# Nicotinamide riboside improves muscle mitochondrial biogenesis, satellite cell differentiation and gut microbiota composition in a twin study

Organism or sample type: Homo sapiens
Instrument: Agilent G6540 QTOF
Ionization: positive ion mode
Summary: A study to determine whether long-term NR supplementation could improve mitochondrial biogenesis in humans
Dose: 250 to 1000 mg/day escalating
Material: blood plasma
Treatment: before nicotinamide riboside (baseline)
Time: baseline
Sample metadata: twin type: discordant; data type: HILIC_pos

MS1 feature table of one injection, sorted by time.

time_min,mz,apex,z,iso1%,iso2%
0.10,454.372,4.8e2,-,-,-
0.12,372.273,6.1e2,-,-,-
0.15,391.282,6.1e2,-,-,-
0.15,115.086,4.7e2,-,-,-
0.15,200.166,4.5e2,-,-,-
0.15,572.457,4.4e2,-,-,-
0.15,121.089,3.8e2,-,-,-
0.15,394.160,3.7e2,-,-,-
0.16,498.401,5.4e2,-,-,-
0.16,452.356,4.3e2,-,-,-
0.16,143.153,4.2e2,-,-,-
0.17,138.101,4.7e2,-,-,-
0.18,209.163,6.7e2,-,-,-
0.18,169.085,5.0e2,-,-,-
0.18,161.072,4.0e2,-,-,-
0.19,227.169,1.4e3,-,-,-
0.19,133.079,7.1e2,-,-,-
0.19,137.070,6.8e2,-,-,-
0.19,183.103,5.1e2,-,-,-
0.19,372.347,4.6e2,-,-,-
0.20,272.256,6.2e2,-,-,-
0.20,528.435,5.4e2,-,-,-
0.20,199.179,5.1e2,-,-,-
0.20,542.425,4.9e2,-,-,-
0.21,214.184,5.9e2,-,-,-
0.21,224.129,5.7e2,-,-,-
0.21,566.570,4.5e2,-,-,-
0.21,542.438,4.5e2,-,-,-
0.22,343.295,5.0e2,-,-,-
0.22,746.562,4.9e2,-,-,-
0.22,256.266,4.9e2,-,-,-
0.22,410.345,4.2e2,-,-,-
0.23,211.143,7.0e2,-,-,-
0.23,309.298,6.1e2,-,-,-
0.23,74.096,5.2e2,-,-,-
0.23,244.263,4.8e2,-,-,-
0.23,153.100,4.8e2,-,-,-
0.23,185.164,4.6e2,-,-,-
0.23,235.131,3.9e2,-,-,-
0.24,279.159,5.8e2,-,-,-
0.24,453.353,4.3e2,-,-,-
0.24,100.111,4.0e2,-,-,-
0.24,141.959,3.8e2,-,-,-
0.25,134.096,6.4e2,-,-,-
0.25,382.381,6.3e2,-,-,-
0.25,167.118,4.1e2,-,-,-
0.26,226.178,1.3e3,-,-,-
0.26,251.154,4.9e2,-,-,-
0.26,406.202,4.4e2,-,-,-
0.26,147.985,4.1e2,-,-,-
0.27,234.222,6.4e2,-,-,-
0.27,214.253,3.7e2,-,-,-
0.28,213.144,7.3e2,-,-,-
0.28,163.128,3.8e2,-,-,-
0.28,392.340,3.7e2,-,-,-
0.29,428.386,8.0e2,-,-,-
0.29,288.253,5.1e2,-,-,-
0.29,346.131,4.6e2,-,-,-
0.30,372.274,8.2e2,-,-,-
0.30,352.322,5.1e2,-,-,-
0.30,313.329,4.1e2,-,-,-
0.30,157.170,3.9e2,-,-,-
0.30,198.185,3.8e2,-,-,-
0.31,226.162,1.7e3,-,-,-
0.31,288.226,5.0e2,-,-,-
0.31,210.160,5.0e2,-,-,-
0.31,440.384,5.0e2,-,-,-
0.31,155.073,4.4e2,-,-,-
0.31,166.124,3.9e2,-,-,-
0.32,257.225,9.2e2,-,-,-
0.32,306.278,5.5e2,-,-,-
0.32,79.990,5.4e2,-,-,-
0.32,422.344,4.6e2,-,-,-
0.32,209.200,4.2e2,-,-,-
0.33,200.164,5.6e2,-,-,-
0.33,256.262,4.1e2,-,-,-
0.34,226.181,1.5e3,-,-,-
0.34,337.327,6.2e2,-,-,-
0.34,283.178,6.1e2,-,-,-
0.34,325.202,5.1e2,-,-,-
0.35,178.123,4.8e2,-,-,-
0.35,356.080,4.4e2,-,-,-
0.35,277.199,4.1e2,-,-,-
0.36,391.339,7.7e2,-,-,-
0.36,216.197,7.2e2,-,-,-
0.36,364.307,6.7e2,-,-,-
0.36,708.499,4.6e2,-,-,-
0.36,410.346,4.4e2,-,-,-
0.36,737.216,3.9e2,-,-,-
0.37,227.170,1.4e3,-,-,-
0.37,169.132,4.8e2,-,-,-
0.37,484.395,4.5e2,-,-,-
0.37,172.132,4.2e2,-,-,-
0.37,453.340,3.8e2,-,-,-
0.38,193.142,7.0e2,-,-,-
0.38,240.203,4.9e2,-,-,-
0.38,234.100,3.7e2,-,-,-
0.39,121.088,6.0e2,-,-,-
0.40,672.525,7.9e2,-,-,-
0.40,262.252,5.7e2,-,-,-
